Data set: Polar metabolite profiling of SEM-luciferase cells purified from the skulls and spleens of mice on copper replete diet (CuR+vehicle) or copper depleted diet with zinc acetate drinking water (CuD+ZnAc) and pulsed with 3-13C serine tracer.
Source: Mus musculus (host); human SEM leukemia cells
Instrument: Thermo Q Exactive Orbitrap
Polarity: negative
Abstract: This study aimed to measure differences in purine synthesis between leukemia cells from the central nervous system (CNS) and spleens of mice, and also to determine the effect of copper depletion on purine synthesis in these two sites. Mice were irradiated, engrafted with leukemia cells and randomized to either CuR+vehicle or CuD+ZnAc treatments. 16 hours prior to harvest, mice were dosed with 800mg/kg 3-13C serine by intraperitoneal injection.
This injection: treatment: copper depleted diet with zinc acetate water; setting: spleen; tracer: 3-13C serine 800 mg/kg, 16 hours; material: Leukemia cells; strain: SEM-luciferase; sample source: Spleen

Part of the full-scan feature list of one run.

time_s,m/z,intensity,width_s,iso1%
19,128.036,3.7e6,18,-
26,128.036,3.7e6,19,-
51,94.981,1.0e7,7,-
54,128.036,3.6e6,71,-
56,106.041,4.3e6,7,6
102,885.556,1.3e7,20,51
102,810.535,3.8e6,18,53
102,786.535,3.6e6,21,49
103,153.997,2.9e7,5,-
104,106.041,3.9e6,5,-
105,283.265,2.4e7,16,19
105,331.265,3.8e6,15,23
107,281.249,1.1e7,14,20
107,279.234,6.0e6,16,22
108,255.233,2.6e7,20,17
108,227.202,9.3e6,16,17
108,347.035,5.3e6,23,16
109,293.176,2.3e7,17,19
109,309.171,9.8e6,16,19
112,374.246,1.2e7,21,23
113,422.997,3.8e8,24,19
113,379.008,3.1e8,24,17
113,226.018,1.2e8,25,9
113,153.997,6.9e7,18,7
113,333.014,3.0e7,24,14
113,242.013,2.3e7,24,11
113,306.986,2.2e7,24,13
113,350.976,2.1e7,24,14
113,454.970,5.7e6,24,23
113,332.007,5.2e6,25,-
113,538.155,4.9e6,21,32
113,349.009,4.7e6,24,-
115,847.007,1.1e7,17,42
115,364.987,4.6e6,24,19
116,547.964,1.3e7,13,25
118,325.185,1.7e7,149,-
118,311.169,1.4e7,148,-
118,297.154,3.9e6,147,21
120,157.124,7.9e6,23,10
124,242.177,2.3e7,15,13
124,143.108,5.0e6,18,12
126,228.161,4.2e6,11,16
127,129.092,4.2e6,10,9
130,94.981,1.6e7,69,-
132,257.982,9.5e6,3,18
132,115.077,8.6e6,7,-
132,138.020,6.4e6,11,-
132,394.966,6.3e6,3,-
132,422.117,4.8e6,7,50
132,122.007,3.8e6,8,-
133,106.041,1.9e7,3,-
133,132.057,9.2e6,3,-
133,145.052,6.8e6,3,-
133,171.068,5.6e6,3,-
133,109.041,4.5e6,5,-
133,131.037,4.0e6,7,-
135,135.057,2.7e7,14,8
135,236.003,3.8e6,11,11
135,277.029,3.7e6,9,-
136,155.986,4.2e7,10,7
136,161.036,1.2e7,10,10
136,199.976,1.1e7,9,8
136,141.983,7.6e6,9,7
136,192.013,4.6e6,13,13
138,503.982,4.1e6,10,23
143,646.989,1.5e7,16,31
144,138.020,6.5e6,8,-
149,170.002,2.7e7,13,7
149,120.999,9.8e6,22,-
149,138.020,6.9e6,7,-
150,220.019,5.4e6,45,-
154,148.994,8.3e7,44,8
154,120.999,1.2e7,23,-
154,147.020,1.1e7,44,-
154,136.994,7.5e6,44,-
155,222.982,7.9e7,36,8
155,164.989,4.4e7,45,8
155,179.996,2.0e7,42,-
155,161.990,7.5e6,44,8
155,397.948,4.4e6,22,-
156,446.972,7.6e7,30,19
156,121.030,8.9e6,15,6
157,169.992,4.0e7,29,-
157,366.971,9.8e6,14,-
158,178.992,2.7e8,44,-
158,193.008,7.3e7,47,8
158,180.988,1.2e7,44,-
158,142.963,6.8e6,6,-
158,122.007,6.0e6,36,-
159,150.002,1.3e7,44,11
159,114.968,3.7e6,6,-
161,82.996,4.6e6,5,-
163,107.991,1.7e7,6,-
163,123.009,1.6e7,6,-
164,458.910,5.5e7,20,17
164,136.004,1.5e7,6,-
164,94.981,1.3e7,17,-
165,138.986,4.3e7,7,-
165,151.964,4.4e6,21,-
166,152.972,8.3e6,22,-
170,123.009,2.6e7,7,10
170,274.985,1.4e7,21,-
170,167.989,5.0e6,25,-
171,365.976,3.5e7,17,14
171,338.958,2.4e7,22,12
171,378.989,1.3e7,16,14
172,426.938,4.8e8,22,15
172,142.963,4.1e7,11,-
172,153.993,8.1e6,11,-
172,108.975,5.0e6,31,-
172,144.959,3.8e6,25,-
173,184.961,1.7e8,23,8
173,154.963,1.1e8,21,6
173,126.968,4.8e7,21,6
173,292.965,3.7e7,25,14
173,123.009,2.9e7,14,-
173,382.948,1.9e7,24,-
173,124.994,1.9e7,16,8
173,170.958,1.8e7,22,7
173,82.996,1.6e7,25,-
173,381.971,1.4e7,17,20
173,289.954,1.2e7,24,18
173,153.007,8.9e6,22,-
173,291.957,8.6e6,23,-
173,200.956,6.6e6,19,-
173,113.960,5.5e6,17,-
174,228.951,6.7e7,23,5
174,410.961,2.9e7,16,16
174,136.004,2.6e7,21,7
174,114.968,1.6e7,22,-
174,229.959,1.5e7,41,-
174,135.987,1.1e7,65,6
174,155.976,9.0e6,29,-
174,141.956,4.7e6,23,-
174,150.986,4.2e6,23,-
175,107.991,2.9e7,52,-
175,138.968,4.7e6,24,-
175,92.014,4.4e6,17,-
175,212.965,4.4e6,29,-
177,164.018,5.9e6,63,-
178,416.948,7.3e6,21,24
178,261.959,5.2e6,18,-
179,319.970,1.8e7,17,14
179,822.914,1.4e7,31,36
179,618.957,3.6e6,14,-
180,152.989,2.0e8,33,-
180,110.991,2.0e8,56,6
180,122.991,8.0e7,29,-
180,168.984,3.8e7,65,-
180,124.994,2.2e7,6,-
180,154.985,9.7e6,25,-
180,276.982,3.8e6,5,-
183,123.994,6.7e6,99,-
183,257.869,5.9e6,19,-
183,138.992,3.9e6,11,-
183,95.014,3.8e6,34,-
186,123.986,4.9e6,64,-
187,124.987,4.0e6,46,-
188,140.982,2.7e7,28,10
189,257.960,5.4e6,15,-
190,124.994,1.6e7,59,-
190,812.924,1.2e7,29,42
190,123.009,1.1e7,14,-
190,218.104,4.3e6,18,-
191,139.990,3.7e7,24,-
193,196.979,7.0e7,98,6
193,153.992,1.0e7,41,-
194,185.969,9.5e6,40,-
194,394.932,8.3e6,33,-
194,520.964,4.8e6,21,-
196,197.987,2.2e8,104,-
196,258.093,6.3e6,18,-
197,129.020,1.0e7,14,-
198,201.992,9.4e6,88,-
198,214.987,5.6e6,55,-
198,154.994,3.7e6,36,-
200,162.002,7.9e6,56,-
201,152.989,1.8e8,76,-
201,257.871,7.3e6,14,-
202,229.987,2.3e8,100,-
202,275.980,9.2e7,101,-
202,198.990,1.9e7,103,-
202,213.992,1.8e7,99,-
202,175.010,7.7e6,69,-
202,261.996,6.3e6,20,-
202,234.970,5.9e6,38,-
202,94.996,3.6e6,69,-
203,257.982,4.0e9,102,13
203,169.992,2.4e8,79,7
203,273.977,8.0e7,100,-
203,303.975,7.3e7,103,-
203,233.982,3.8e7,100,14
203,200.018,3.4e7,99,-
203,217.987,2.6e7,98,14
203,151.981,1.0e7,84,-
203,259.970,5.9e6,94,-
203,232.993,5.2e6,85,-
203,198.002,5.1e6,59,-
203,226.009,5.0e6,15,-
203,246.985,4.3e6,60,-
